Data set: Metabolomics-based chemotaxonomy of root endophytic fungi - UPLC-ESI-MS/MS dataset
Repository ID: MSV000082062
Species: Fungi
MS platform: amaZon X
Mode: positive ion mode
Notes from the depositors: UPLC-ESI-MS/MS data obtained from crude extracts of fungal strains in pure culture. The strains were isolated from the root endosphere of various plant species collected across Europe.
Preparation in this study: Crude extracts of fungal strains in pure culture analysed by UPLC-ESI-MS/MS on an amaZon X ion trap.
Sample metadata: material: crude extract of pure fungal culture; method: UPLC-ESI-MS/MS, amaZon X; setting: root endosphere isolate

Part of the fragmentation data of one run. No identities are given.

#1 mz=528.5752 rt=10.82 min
pic 335.223 / 999
pic 510.249 / 744
pic 512.255 / 408
pic 511.238 / 391
pic 336.224 / 190
pic 485.271 / 81
pic 229.193 / 49
pic 255.142 / 48
pic 482.256 / 38
pic 467.242 / 37
pic 498.260 / 31
pic 483.277 / 28
pic 484.339 / 27
pic 361.220 / 25
pic 509.391 / 23
pic 311.232 / 22
pic 486.226 / 22
pic 493.258 / 20

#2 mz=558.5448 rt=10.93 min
pic 540.177 / 999
pic 542.173 / 457
pic 541.225 / 373
pic 452.197 / 373
pic 295.185 / 301
pic 432.174 / 241
pic 430.144 / 240
pic 522.209 / 226
pic 377.140 / 201
pic 526.207 / 195
pic 512.220 / 142
pic 406.228 / 136
pic 307.277 / 126
pic 309.120 / 125
pic 436.192 / 119
pic 255.144 / 117
pic 498.184 / 113
pic 508.190 / 111
pic 301.112 / 110
pic 337.164 / 106
pic 499.214 / 106
pic 345.090 / 92
pic 418.158 / 92
pic 199.135 / 91
pic 514.221 / 84
pic 524.168 / 83
pic 494.180 / 83
pic 400.147 / 83
pic 480.288 / 82
pic 513.238 / 81
pic 414.141 / 80
pic 277.169 / 77
pic 453.070 / 76
pic 229.121 / 76
pic 516.215 / 70
pic 433.170 / 69

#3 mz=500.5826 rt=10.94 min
pic 482.294 / 999
pic 483.239 / 599
pic 430.298 / 203
pic 481.281 / 174
pic 419.236 / 160
pic 485.213 / 156
pic 484.373 / 138
pic 373.155 / 125
pic 455.225 / 125
pic 484.058 / 93
pic 456.283 / 86
pic 465.176 / 67
pic 227.144 / 62
pic 421.239 / 60
pic 347.203 / 56
pic 372.172 / 52
pic 335.171 / 51
pic 239.127 / 51
pic 457.152 / 48
pic 247.027 / 46
pic 431.370 / 44
pic 334.267 / 43
pic 241.140 / 41
pic 422.155 / 40
pic 382.190 / 38
pic 293.207 / 38
pic 315.206 / 36
pic 437.361 / 36
pic 472.268 / 34
pic 412.277 / 33
pic 254.139 / 33
pic 340.272 / 31
pic 377.285 / 31
pic 255.317 / 31
pic 495.553 / 31
pic 467.418 / 30

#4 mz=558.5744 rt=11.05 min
pic 540.229 / 999
pic 541.220 / 557
pic 539.299 / 459
pic 542.213 / 332
pic 526.224 / 286
pic 295.179 / 234
pic 323.181 / 156
pic 524.199 / 129
pic 527.149 / 127
pic 452.271 / 111
pic 523.220 / 108
pic 381.229 / 100
pic 301.277 / 96
pic 460.131 / 87
pic 255.185 / 85
pic 317.199 / 81
pic 543.144 / 80
pic 528.191 / 79
pic 257.088 / 76
pic 522.230 / 75
pic 432.206 / 72
pic 377.013 / 72
pic 504.247 / 68
pic 372.188 / 68
pic 407.281 / 66
pic 320.245 / 65
pic 426.114 / 65
pic 506.244 / 64
pic 480.235 / 64
pic 408.213 / 63
pic 538.022 / 63
pic 413.292 / 61
pic 497.195 / 61
pic 538.676 / 59
pic 498.208 / 59
pic 319.202 / 58

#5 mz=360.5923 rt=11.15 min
pic 268.278 / 999
pic 269.297 / 171
pic 342.273 / 108
pic 341.192 / 85
pic 339.088 / 25
pic 301.158 / 24
pic 323.223 / 22

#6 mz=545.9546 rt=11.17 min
pic 526.228 / 999
pic 528.172 / 576
pic 527.233 / 516
pic 529.228 / 315
pic 436.180 / 164
pic 509.264 / 163
pic 510.226 / 142
pic 508.218 / 135
pic 500.240 / 124
pic 438.198 / 118
pic 323.149 / 100
pic 295.129 / 99
pic 483.253 / 91
pic 499.145 / 91
pic 482.320 / 90
pic 434.130 / 85
pic 255.201 / 80
pic 491.192 / 80
pic 511.236 / 78
pic 345.181 / 73
pic 498.239 / 72
pic 375.224 / 72
pic 402.246 / 67
pic 420.218 / 65
pic 481.164 / 64
pic 465.200 / 59
pic 437.136 / 51
pic 422.154 / 50
pic 493.221 / 49
pic 344.285 / 48
pic 501.155 / 47
pic 485.266 / 47
pic 281.202 / 44
pic 175.193 / 44
pic 423.200 / 43
pic 303.142 / 43

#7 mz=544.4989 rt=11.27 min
pic 526.225 / 999
pic 527.192 / 479
pic 442.197 / 292
pic 528.195 / 133
pic 443.203 / 84
pic 460.180 / 75
pic 332.077 / 64
pic 508.204 / 62
pic 510.261 / 57
pic 437.236 / 41
pic 478.266 / 34
pic 321.150 / 31
pic 509.223 / 29
pic 295.271 / 29
pic 293.189 / 27
pic 471.375 / 27
pic 252.104 / 27
pic 501.236 / 26
pic 474.243 / 26
pic 499.220 / 26
pic 438.216 / 23
pic 483.214 / 23
pic 255.161 / 23
pic 482.312 / 21
pic 420.108 / 21
pic 304.095 / 20
pic 405.231 / 20

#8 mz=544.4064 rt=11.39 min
pic 526.228 / 999
pic 527.182 / 571
pic 528.233 / 438
pic 323.227 / 208
pic 525.237 / 202
pic 510.253 / 202
pic 508.274 / 195
pic 500.253 / 153
pic 260.144 / 142
pic 524.259 / 133
pic 482.336 / 120
pic 481.166 / 114
pic 509.155 / 106
pic 442.182 / 106
pic 325.283 / 105
pic 499.212 / 94
pic 255.132 / 89
pic 483.256 / 88
pic 498.284 / 75
pic 278.117 / 71
pic 220.083 / 68
pic 501.217 / 64
pic 480.241 / 63
pic 251.161 / 63
pic 373.185 / 58
pic 418.191 / 57
pic 514.354 / 56
pic 465.279 / 55
pic 349.212 / 54
pic 529.207 / 53
pic 436.216 / 52
pic 422.194 / 51
pic 503.221 / 50
pic 443.163 / 49
pic 463.223 / 48
pic 393.192 / 48

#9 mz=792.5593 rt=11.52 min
pic 631.198 / 999
pic 559.166 / 605
pic 632.193 / 502
pic 645.237 / 436
pic 531.168 / 395
pic 384.141 / 340
pic 560.159 / 320
pic 773.387 / 262
pic 646.219 / 239
pic 532.204 / 194
pic 370.192 / 153
pic 545.147 / 135
pic 774.335 / 126
pic 772.457 / 96
pic 371.110 / 85
pic 385.095 / 85
pic 633.229 / 78
pic 772.159 / 73
pic 402.181 / 73
pic 760.284 / 72
pic 591.197 / 72
pic 775.245 / 71
pic 720.193 / 57
pic 386.258 / 55
pic 790.276 / 55
pic 549.153 / 51
pic 747.318 / 47
pic 765.245 / 46
pic 748.415 / 41
pic 475.199 / 40
pic 712.288 / 40
pic 647.220 / 39
pic 783.428 / 36
pic 546.160 / 34
pic 459.088 / 33
pic 266.094 / 33

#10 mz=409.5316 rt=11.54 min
pic 391.242 / 999
pic 335.111 / 347
pic 267.122 / 319
pic 334.102 / 311
pic 378.117 / 278
pic 392.363 / 219
pic 268.095 / 215
pic 381.317 / 187
pic 283.137 / 186
pic 339.141 / 149
pic 285.154 / 148
pic 321.260 / 138
pic 390.236 / 131
pic 351.247 / 115
pic 325.218 / 114
pic 307.140 / 113
pic 281.157 / 86
pic 299.150 / 84
pic 352.214 / 83
pic 269.197 / 81
pic 226.917 / 80
pic 201.223 / 77
pic 349.300 / 72
pic 311.179 / 72
pic 284.251 / 70
pic 217.196 / 69
pic 265.092 / 69
pic 379.077 / 66
pic 336.176 / 62
pic 305.194 / 62
pic 253.134 / 59
pic 197.099 / 59
pic 363.166 / 57
pic 279.103 / 57
pic 293.136 / 53
pic 353.272 / 52

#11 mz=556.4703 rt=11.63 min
pic 538.276 / 999
pic 539.313 / 432
pic 286.087 / 373
pic 420.233 / 346
pic 389.210 / 336
pic 540.198 / 302
pic 380.143 / 298
pic 537.331 / 253
pic 495.244 / 251
pic 526.334 / 182
pic 494.297 / 154
pic 511.071 / 133
pic 541.225 / 130
pic 537.145 / 129
pic 421.139 / 129
pic 280.096 / 126
pic 467.188 / 124
pic 524.269 / 120
pic 274.029 / 113
pic 520.117 / 113
pic 459.146 / 110
pic 419.690 / 105
pic 388.299 / 105
pic 502.959 / 104
pic 510.100 / 103
pic 391.220 / 98
pic 200.095 / 97
pic 327.347 / 96
pic 518.897 / 94
pic 363.182 / 93
pic 539.898 / 90
pic 300.200 / 89
pic 347.183 / 89
pic 190.089 / 89
pic 390.247 / 85
pic 323.222 / 85

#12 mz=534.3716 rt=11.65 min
pic 516.275 / 999
pic 283.233 / 431
pic 517.256 / 357
pic 367.248 / 70
pic 213.100 / 62
pic 252.073 / 54
pic 307.219 / 46
pic 464.211 / 38
pic 424.204 / 38
pic 339.145 / 37
pic 227.155 / 33
pic 325.224 / 32
pic 354.164 / 31
pic 168.027 / 31
pic 284.214 / 30
pic 279.267 / 26
pic 214.140 / 25
pic 323.183 / 24
pic 245.237 / 24
pic 518.369 / 22
pic 314.115 / 20

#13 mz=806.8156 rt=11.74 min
pic 645.260 / 999
pic 646.248 / 652
pic 384.149 / 470
pic 545.181 / 189
pic 546.182 / 160
pic 385.154 / 160
pic 647.200 / 113
pic 266.114 / 75
pic 402.098 / 68
pic 386.153 / 54
pic 403.153 / 44
pic 563.178 / 39
pic 547.206 / 29
pic 267.035 / 22

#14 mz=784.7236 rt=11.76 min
pic 262.110 / 999
pic 244.142 / 718
pic 523.257 / 273
pic 541.169 / 194
pic 540.892 / 157
pic 263.058 / 143
pic 234.122 / 91
pic 624.231 / 89
pic 495.049 / 89
pic 245.185 / 77
pic 496.077 / 74
pic 362.078 / 74
pic 766.195 / 74
pic 623.242 / 73
pic 280.169 / 62
pic 757.270 / 55
pic 246.171 / 49
pic 441.215 / 47
pic 756.357 / 46
pic 756.148 / 42
pic 362.220 / 40
pic 767.245 / 32
pic 541.872 / 32
pic 542.185 / 31
pic 737.212 / 29
pic 656.339 / 28
pic 438.835 / 27
pic 424.203 / 26
pic 579.272 / 25
pic 524.027 / 25
pic 768.334 / 24
pic 773.555 / 24
pic 363.181 / 23
pic 277.210 / 23
pic 310.334 / 22
pic 576.060 / 22

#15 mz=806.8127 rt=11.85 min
pic 645.241 / 999
pic 646.256 / 535
pic 384.157 / 456
pic 545.228 / 236
pic 546.201 / 164
pic 647.221 / 146
pic 385.147 / 135
pic 266.066 / 49
pic 402.156 / 35
pic 386.167 / 32
pic 284.137 / 28
pic 786.496 / 25
pic 267.027 / 21

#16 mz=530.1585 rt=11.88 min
pic 462.217 / 999
pic 512.268 / 938
pic 513.233 / 631
pic 323.214 / 437
pic 463.214 / 314
pic 295.262 / 219
pic 305.181 / 213
pic 514.269 / 140
pic 324.265 / 139
pic 281.206 / 132
pic 255.168 / 105
pic 495.162 / 103
pic 494.190 / 90
pic 314.108 / 83
pic 422.259 / 78
pic 448.224 / 77
pic 297.259 / 64
pic 460.217 / 59
pic 306.215 / 51
pic 340.057 / 50
pic 485.286 / 50
pic 407.258 / 47
pic 469.238 / 38
pic 421.274 / 35
pic 449.261 / 35
pic 303.145 / 34
pic 282.198 / 34
pic 468.260 / 34
pic 467.255 / 34
pic 233.982 / 33
pic 322.083 / 32
pic 496.247 / 32
pic 511.275 / 30
pic 296.265 / 30
pic 477.253 / 28
pic 443.250 / 27

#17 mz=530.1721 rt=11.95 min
pic 462.197 / 999
pic 512.245 / 644
pic 513.238 / 539
pic 323.201 / 338
pic 463.226 / 319
pic 511.196 / 184
pic 295.259 / 148
pic 495.241 / 144
pic 281.268 / 136
pic 305.189 / 104
pic 422.195 / 102
pic 458.276 / 101
pic 469.203 / 91
pic 514.245 / 88
pic 377.213 / 78
pic 496.245 / 70
pic 494.334 / 69
pic 314.148 / 69
pic 461.227 / 62
pic 255.172 / 60
pic 510.200 / 58
pic 467.246 / 57
pic 460.134 / 55
pic 324.150 / 51
pic 239.096 / 50
pic 442.175 / 49
pic 306.258 / 48
pic 445.226 / 46
pic 404.193 / 43
pic 448.170 / 42
pic 459.218 / 40
pic 484.202 / 39
pic 406.184 / 38
pic 175.096 / 37
pic 315.147 / 35
pic 421.198 / 33

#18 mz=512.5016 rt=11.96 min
pic 323.204 / 999
pic 494.242 / 321
pic 297.263 / 295
pic 305.135 / 270
pic 335.180 / 235
pic 295.171 / 191
pic 495.319 / 186
pic 404.138 / 175
pic 171.157 / 161
pic 281.220 / 158
pic 324.269 / 158
pic 229.152 / 141
pic 406.162 / 141
pic 496.180 / 134
pic 407.292 / 127
pic 381.277 / 126
pic 389.182 / 113
pic 484.138 / 110
pic 190.070 / 106
pic 388.233 / 103
pic 239.166 / 91
pic 377.241 / 86
pic 306.230 / 78
pic 225.109 / 73
pic 378.252 / 71
pic 296.209 / 70
pic 405.233 / 69
pic 379.199 / 68
pic 298.165 / 66
pic 466.087 / 66
pic 325.223 / 65
pic 201.109 / 64
pic 412.108 / 64
pic 220.047 / 63
pic 429.168 / 62
pic 213.102 / 58

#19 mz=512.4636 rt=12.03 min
pic 323.230 / 999
pic 495.266 / 519
pic 404.195 / 374
pic 335.230 / 370
pic 494.230 / 360
pic 324.182 / 329
pic 493.200 / 319
pic 355.194 / 296
pic 406.242 / 273
pic 295.221 / 231
pic 466.226 / 228
pic 467.229 / 215
pic 297.199 / 203
pic 281.173 / 185
pic 171.090 / 152
pic 229.195 / 147
pic 216.071 / 144
pic 305.187 / 135
pic 455.263 / 130
pic 377.242 / 129
pic 453.229 / 125
pic 484.274 / 125
pic 279.179 / 115
pic 401.257 / 111
pic 429.279 / 109
pic 407.231 / 109
pic 444.207 / 108
pic 496.112 / 104
pic 482.314 / 97
pic 402.412 / 97
pic 388.286 / 89
pic 225.136 / 87
pic 256.192 / 84
pic 217.058 / 83
pic 174.147 / 82
pic 471.112 / 82

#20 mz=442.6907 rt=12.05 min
pic 186.193 / 999
pic 425.252 / 341
pic 424.270 / 239
pic 300.302 / 231
pic 423.246 / 181
pic 301.230 / 111
pic 407.292 / 109
pic 282.242 / 91
pic 426.276 / 57
pic 315.142 / 54
pic 283.168 / 51
pic 383.267 / 44
pic 397.347 / 43
pic 227.211 / 37
pic 355.156 / 34
pic 395.255 / 34
pic 269.230 / 31
pic 408.281 / 29
pic 265.227 / 29
pic 264.200 / 29
pic 231.074 / 28
pic 279.146 / 27
pic 271.063 / 27
pic 297.258 / 27
pic 409.367 / 26
pic 272.025 / 25
pic 427.366 / 25
pic 405.179 / 24
pic 357.194 / 24
pic 281.245 / 24
pic 299.140 / 23
pic 317.146 / 23
pic 406.255 / 22
pic 369.035 / 22
pic 253.153 / 22
pic 311.161 / 21

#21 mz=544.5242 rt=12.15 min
pic 526.214 / 999
pic 527.223 / 432
pic 508.254 / 243
pic 509.200 / 226
pic 420.238 / 193
pic 528.203 / 158
pic 393.237 / 138
pic 281.188 / 134
pic 295.208 / 108
pic 375.197 / 107
pic 474.170 / 104
pic 394.238 / 95
pic 438.178 / 87
pic 436.147 / 82
pic 498.131 / 82
pic 516.228 / 79
pic 491.241 / 72
pic 279.270 / 71
pic 323.240 / 68
pic 453.158 / 66
pic 476.234 / 66
pic 418.229 / 65
pic 376.227 / 64
pic 481.236 / 64
pic 421.249 / 60
pic 296.254 / 55
pic 392.225 / 55
pic 499.191 / 53
pic 482.253 / 53
pic 305.104 / 48
pic 410.146 / 48
pic 374.233 / 45
pic 346.207 / 44
pic 408.122 / 42
pic 285.162 / 39
pic 483.347 / 38

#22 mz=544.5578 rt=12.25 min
pic 526.231 / 999
pic 527.230 / 488
pic 420.197 / 275
pic 508.223 / 250
pic 509.247 / 205
pic 516.203 / 197
pic 281.231 / 153
pic 528.205 / 137
pic 393.174 / 118
pic 498.240 / 115
pic 295.268 / 100
pic 375.202 / 99
pic 175.220 / 97
pic 323.229 / 96
pic 438.190 / 93
pic 474.216 / 88
pic 499.238 / 84
pic 392.200 / 73
pic 483.297 / 73
pic 480.269 / 73
pic 481.209 / 66
pic 510.258 / 62
pic 376.230 / 60
pic 279.192 / 59
pic 491.213 / 57
pic 284.171 / 52
pic 400.292 / 51
pic 307.194 / 50
pic 476.182 / 49
pic 394.185 / 49
pic 373.222 / 48
pic 421.232 / 44
pic 292.198 / 44
pic 418.201 / 43
pic 409.089 / 41
pic 374.177 / 41

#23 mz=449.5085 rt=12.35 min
pic 433.204 / 999
pic 415.155 / 770
pic 291.104 / 587
pic 431.118 / 554
pic 432.338 / 549
pic 413.060 / 538
pic 297.087 / 505
pic 292.265 / 494
pic 280.053 / 459
pic 389.272 / 400
pic 295.272 / 374
pic 430.865 / 367
pic 313.240 / 331
pic 211.877 / 326
pic 274.990 / 320
pic 396.148 / 314
pic 371.085 / 304
pic 278.065 / 277
pic 148.990 / 260
pic 367.241 / 237
pic 407.272 / 235
pic 320.243 / 224
pic 335.272 / 215
pic 419.178 / 214
pic 282.209 / 198
pic 275.217 / 196
pic 387.209 / 195
pic 311.115 / 194
pic 314.240 / 188
pic 326.897 / 186
pic 407.959 / 185
pic 284.029 / 173
pic 392.084 / 168
pic 231.053 / 167
pic 337.053 / 156
pic 254.084 / 152

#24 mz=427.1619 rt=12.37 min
pic 409.271 / 999
pic 285.160 / 413
pic 410.259 / 355
pic 408.235 / 111
pic 339.211 / 83
pic 391.289 / 75
pic 286.157 / 65
pic 407.269 / 58
pic 392.289 / 44
pic 215.165 / 37
pic 303.177 / 34
pic 311.100 / 32
pic 299.217 / 27
pic 231.114 / 25
pic 301.169 / 25
pic 191.148 / 24
pic 340.182 / 23
pic 186.065 / 23
pic 227.196 / 21
pic 325.220 / 21

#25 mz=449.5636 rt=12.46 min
pic 431.244 / 999
pic 430.315 / 622
pic 432.166 / 557
pic 413.095 / 299
pic 390.272 / 273
pic 433.089 / 261
pic 403.188 / 250
pic 432.367 / 193
pic 405.998 / 173
pic 382.301 / 164
pic 402.288 / 161
pic 194.201 / 161
pic 205.053 / 155
pic 167.991 / 149
pic 328.817 / 143
pic 303.017 / 138
pic 167.022 / 136
pic 337.135 / 135
pic 440.272 / 133
pic 313.249 / 132
pic 434.210 / 130
pic 225.258 / 123
pic 415.336 / 123
pic 441.210 / 122
pic 334.164 / 121
pic 332.179 / 121
pic 310.197 / 116
pic 433.329 / 114
pic 281.209 / 111
pic 435.834 / 111
pic 420.303 / 108
pic 429.331 / 108
pic 279.267 / 98
pic 411.241 / 92
pic 412.239 / 92
pic 404.301 / 92

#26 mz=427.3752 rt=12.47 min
pic 409.240 / 999
pic 285.137 / 273
pic 410.277 / 263
pic 381.280 / 94
pic 339.189 / 93
pic 391.260 / 79
pic 311.165 / 53
pic 297.213 / 52
pic 321.163 / 52
pic 408.223 / 52
pic 325.164 / 49
pic 231.095 / 42
pic 275.178 / 37
pic 267.223 / 36
pic 411.195 / 35
pic 244.198 / 34
pic 303.162 / 31
pic 309.279 / 26
pic 353.312 / 24
pic 283.237 / 24
pic 397.271 / 24
pic 301.090 / 24
pic 369.296 / 24
pic 232.107 / 22
pic 249.098 / 22
pic 257.074 / 21
pic 392.258 / 21
pic 367.302 / 20
pic 380.323 / 20
pic 373.306 / 20

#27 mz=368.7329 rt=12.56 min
pic 324.316 / 999
pic 351.127 / 918
pic 190.939 / 758
pic 325.722 / 486
pic 326.061 / 458
pic 342.959 / 442
pic 325.338 / 358
pic 151.178 / 347
pic 183.022 / 345
pic 349.016 / 335
pic 270.865 / 321
pic 352.209 / 307
pic 297.241 / 300
pic 344.347 / 294
pic 345.745 / 280
pic 323.209 / 278
pic 178.211 / 275
pic 228.959 / 266
pic 253.022 / 263
pic 347.257 / 234
pic 268.147 / 202
pic 346.212 / 192
pic 338.960 / 181
pic 113.147 / 162
pic 179.209 / 154
pic 282.178 / 152
pic 344.842 / 151
pic 346.990 / 124
pic 133.053 / 112
pic 201.145 / 111
pic 327.210 / 110
pic 341.239 / 93

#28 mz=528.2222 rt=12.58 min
pic 510.277 / 999
pic 511.245 / 881
pic 323.221 / 530
pic 509.268 / 436
pic 327.142 / 382
pic 508.276 / 374
pic 318.298 / 343
pic 483.185 / 282
pic 512.197 / 260
pic 319.267 / 227
pic 199.107 / 208
pic 484.246 / 199
pic 281.260 / 194
pic 493.232 / 192
pic 481.216 / 190
pic 494.200 / 164
pic 249.034 / 162
pic 485.194 / 162
pic 486.209 / 155
pic 471.414 / 153
pic 422.185 / 145
pic 393.252 / 144
pic 508.520 / 139
pic 469.222 / 139
pic 460.141 / 135
pic 421.149 / 135
pic 391.213 / 134
pic 335.139 / 134
pic 376.115 / 124
pic 279.156 / 124
pic 482.216 / 124
pic 324.236 / 118
pic 377.111 / 118
pic 392.136 / 118
pic 454.093 / 111
pic 478.247 / 110

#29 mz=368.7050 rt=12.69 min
pic 324.342 / 999
pic 350.928 / 288
pic 352.334 / 229
pic 290.304 / 213
pic 236.931 / 213
pic 345.068 / 207
pic 252.835 / 196
pic 346.116 / 189
pic 307.178 / 180
pic 243.206 / 173
pic 321.147 / 173
pic 304.866 / 162
pic 349.331 / 162
pic 297.366 / 161
pic 198.848 / 151
pic 349.776 / 150
pic 256.084 / 150
pic 268.147 / 146
pic 350.357 / 142
pic 241.180 / 132
pic 325.750 / 129
pic 294.084 / 127
pic 227.116 / 124
pic 136.866 / 121
pic 215.124 / 118
pic 269.085 / 117
pic 327.115 / 117
pic 358.210 / 114
pic 201.991 / 110
pic 353.205 / 110
pic 300.272 / 110
pic 191.146 / 109
pic 173.084 / 108
pic 229.084 / 108
pic 234.962 / 107
pic 328.116 / 107

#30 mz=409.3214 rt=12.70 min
pic 284.164 / 999
pic 285.167 / 716
pic 267.195 / 544
pic 391.249 / 529
pic 283.171 / 294
pic 365.269 / 237
pic 249.176 / 214
pic 351.216 / 161
pic 321.190 / 155
pic 265.124 / 153
pic 307.216 / 146
pic 266.192 / 133
pic 227.136 / 127
pic 209.189 / 126
pic 286.149 / 107
pic 392.225 / 97
pic 268.163 / 93
pic 229.154 / 88
pic 201.151 / 85
pic 366.216 / 84
pic 389.280 / 83
pic 281.174 / 80
pic 223.155 / 78
pic 211.141 / 73
pic 173.109 / 73
pic 251.125 / 71
pic 257.189 / 65
pic 239.187 / 63
pic 213.173 / 59
pic 199.131 / 59
pic 269.146 / 57
pic 171.118 / 56
pic 207.101 / 55
pic 373.215 / 54
pic 250.182 / 52
pic 221.158 / 47

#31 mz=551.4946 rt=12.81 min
pic 273.087 / 999
pic 532.328 / 140
pic 274.047 / 109
pic 479.231 / 88
pic 533.229 / 80
pic 507.170 / 46
pic 530.104 / 42
pic 511.175 / 41
pic 493.117 / 39
pic 421.710 / 36
pic 534.150 / 35
pic 531.921 / 34
pic 233.064 / 32
pic 250.035 / 31
pic 409.063 / 31
pic 506.361 / 30
pic 494.164 / 29
pic 460.328 / 29
pic 275.082 / 29
pic 231.116 / 29
pic 529.079 / 28
pic 535.029 / 27
pic 534.432 / 27
pic 375.678 / 27
pic 255.041 / 27
pic 541.445 / 26
pic 491.585 / 26
pic 423.173 / 26
pic 531.088 / 25
pic 175.066 / 25
pic 514.328 / 24
pic 532.900 / 24
pic 348.241 / 22
pic 452.241 / 22
pic 502.084 / 21
pic 157.144 / 21

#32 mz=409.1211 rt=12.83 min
pic 391.240 / 999
pic 362.325 / 731
pic 284.188 / 638
pic 250.147 / 621
pic 266.143 / 532
pic 392.263 / 525
pic 267.125 / 453
pic 365.232 / 392
pic 285.167 / 380
pic 249.118 / 347
pic 223.102 / 313
pic 221.121 / 300
pic 268.151 / 276
pic 283.131 / 242
pic 363.333 / 218
pic 389.392 / 189
pic 203.071 / 187
pic 269.120 / 167
pic 390.255 / 161
pic 199.089 / 160
pic 209.086 / 159
pic 339.145 / 157
pic 265.058 / 154
pic 390.917 / 145
pic 227.139 / 143
pic 295.188 / 143
pic 213.041 / 137
pic 307.176 / 133
pic 294.165 / 130
pic 321.181 / 127
pic 171.122 / 123
pic 381.232 / 122
pic 237.137 / 119
pic 181.039 / 116
pic 185.135 / 115
pic 173.072 / 100

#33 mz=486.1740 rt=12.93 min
pic 315.220 / 999
pic 394.479 / 362
pic 228.218 / 211
pic 316.177 / 147
pic 395.460 / 110
pic 441.007 / 93
pic 240.249 / 72
pic 333.222 / 70
pic 440.214 / 42
pic 212.193 / 40
pic 440.677 / 37
pic 441.210 / 37
pic 466.347 / 36
pic 282.251 / 32
pic 300.218 / 31
pic 439.883 / 22
pic 396.446 / 21

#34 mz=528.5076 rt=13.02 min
pic 458.167 / 999
pic 323.183 / 834
pic 510.250 / 563
pic 456.146 / 344
pic 253.129 / 308
pic 324.226 / 216
pic 459.173 / 183
pic 457.204 / 170
pic 511.195 / 165
pic 458.932 / 135
pic 305.254 / 118
pic 249.106 / 94
pic 251.109 / 88
pic 440.255 / 83
pic 295.142 / 76
pic 254.151 / 75
pic 334.272 / 65
pic 274.096 / 63
pic 404.250 / 53
pic 286.159 / 52
pic 513.161 / 51
pic 227.078 / 48
pic 208.992 / 47
pic 233.188 / 47
pic 518.714 / 47
pic 418.102 / 45
pic 492.709 / 45
pic 509.142 / 44
pic 325.194 / 44
pic 394.217 / 42
pic 512.259 / 41
pic 501.209 / 41
pic 514.147 / 40
pic 229.147 / 40
pic 283.260 / 40
pic 241.241 / 39

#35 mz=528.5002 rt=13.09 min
pic 283.265 / 999
pic 323.199 / 915
pic 511.235 / 732
pic 510.266 / 627
pic 458.167 / 600
pic 251.135 / 538
pic 456.233 / 479
pic 457.367 / 456
pic 253.140 / 323
pic 509.235 / 308
pic 305.166 / 278
pic 459.175 / 267
pic 526.369 / 234
pic 324.184 / 225
pic 311.346 / 201
pic 471.208 / 169
pic 273.068 / 161
pic 493.250 / 158
pic 270.301 / 144
pic 295.197 / 142
pic 512.195 / 116
pic 284.339 / 114
pic 233.082 / 103
pic 420.197 / 102
pic 505.317 / 96
pic 364.202 / 95
pic 379.093 / 90
pic 297.234 / 87
pic 485.197 / 87
pic 501.108 / 86
pic 483.263 / 85
pic 511.794 / 84
pic 406.275 / 81
pic 486.242 / 81
pic 287.039 / 78
pic 171.105 / 77

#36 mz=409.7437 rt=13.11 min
pic 391.263 / 999
pic 285.162 / 659
pic 265.116 / 640
pic 393.182 / 451
pic 366.264 / 357
pic 284.134 / 312
pic 363.148 / 288
pic 283.068 / 287
pic 364.233 / 257
pic 353.216 / 235
pic 125.163 / 234
pic 321.209 / 232
pic 229.155 / 231
pic 217.087 / 221
pic 225.182 / 216
pic 267.101 / 196
pic 299.168 / 183
pic 375.239 / 176
pic 171.135 / 175
pic 224.102 / 174
pic 392.277 / 174
pic 155.074 / 174
pic 227.152 / 173
pic 243.114 / 167
pic 175.076 / 165
pic 332.303 / 158
pic 185.129 / 148
pic 339.175 / 147
pic 211.121 / 143
pic 322.168 / 137
pic 252.114 / 136
pic 240.043 / 136
pic 257.140 / 135
pic 255.137 / 131
pic 327.145 / 130
pic 238.116 / 126

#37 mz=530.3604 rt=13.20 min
pic 513.217 / 999
pic 512.315 / 297
pic 514.207 / 275
pic 407.212 / 247
pic 297.232 / 206
pic 295.203 / 177
pic 323.232 / 139
pic 495.252 / 136
pic 494.253 / 135
pic 406.167 / 116
pic 298.252 / 97
pic 486.220 / 92
pic 408.239 / 90
pic 485.203 / 86
pic 281.210 / 71
pic 311.186 / 71
pic 448.256 / 66
pic 324.216 / 59
pic 469.315 / 56
pic 496.301 / 52
pic 241.158 / 50
pic 444.288 / 49
pic 515.268 / 45
pic 484.238 / 45
pic 293.175 / 44
pic 388.230 / 43
pic 187.142 / 43
pic 335.172 / 38
pic 249.176 / 38
pic 227.167 / 34
pic 321.128 / 34
pic 467.117 / 34
pic 521.304 / 33
pic 457.146 / 31
pic 439.326 / 31
pic 511.444 / 29

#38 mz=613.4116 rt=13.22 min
pic 611.357 / 999
pic 331.158 / 516
pic 313.163 / 374
pic 597.382 / 368
pic 356.333 / 355
pic 593.351 / 354
pic 595.373 / 314
pic 594.485 / 262
pic 595.118 / 235
pic 307.310 / 221
pic 567.290 / 173
pic 571.214 / 154
pic 377.237 / 154
pic 332.134 / 153
pic 596.329 / 152
pic 415.117 / 133
pic 540.250 / 130
pic 308.271 / 129
pic 305.338 / 126
pic 568.153 / 116
pic 549.396 / 114
pic 255.165 / 112
pic 577.230 / 110
pic 596.555 / 110
pic 483.401 / 106
pic 427.232 / 106
pic 357.338 / 105
pic 338.357 / 103
pic 576.390 / 100
pic 566.291 / 99
pic 343.141 / 96
pic 560.291 / 94
pic 569.334 / 91
pic 336.154 / 88
pic 541.299 / 88
pic 497.376 / 87

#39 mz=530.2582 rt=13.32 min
pic 511.285 / 999
pic 323.214 / 874
pic 512.332 / 783
pic 513.215 / 719
pic 251.117 / 614
pic 510.284 / 363
pic 324.206 / 331
pic 295.210 / 301
pic 281.239 / 291
pic 282.224 / 290
pic 407.255 / 252
pic 485.297 / 213
pic 421.181 / 196
pic 494.270 / 180
pic 461.120 / 174
pic 514.206 / 172
pic 284.259 / 170
pic 349.164 / 161
pic 297.138 / 154
pic 215.135 / 150
pic 444.201 / 150
pic 459.074 / 149
pic 420.182 / 146
pic 495.278 / 145
pic 469.335 / 139
pic 296.195 / 137
pic 521.601 / 137
pic 472.348 / 136
pic 395.200 / 134
pic 239.114 / 133
pic 406.254 / 132
pic 255.137 / 127
pic 425.174 / 127
pic 392.194 / 126
pic 483.365 / 120
pic 195.158 / 113

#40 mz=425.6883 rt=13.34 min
pic 407.264 / 999
pic 408.260 / 455
pic 409.293 / 420
pic 379.233 / 196
pic 283.130 / 166
pic 406.327 / 164
pic 380.234 / 138
pic 255.203 / 132
pic 397.222 / 131
pic 309.179 / 125
pic 281.140 / 109
pic 301.170 / 107
pic 365.260 / 106
pic 302.270 / 99
pic 284.259 / 96
pic 391.330 / 90
pic 269.169 / 83
pic 383.198 / 80
pic 389.196 / 69
pic 267.190 / 68
pic 355.121 / 66
pic 227.096 / 63
pic 339.119 / 59
pic 277.161 / 58
pic 337.295 / 57
pic 239.139 / 57
pic 245.124 / 56
pic 285.098 / 55
pic 215.096 / 54
pic 325.207 / 52
pic 299.133 / 51
pic 187.086 / 50
pic 291.141 / 49
pic 303.234 / 48
pic 410.020 / 47
pic 179.074 / 47
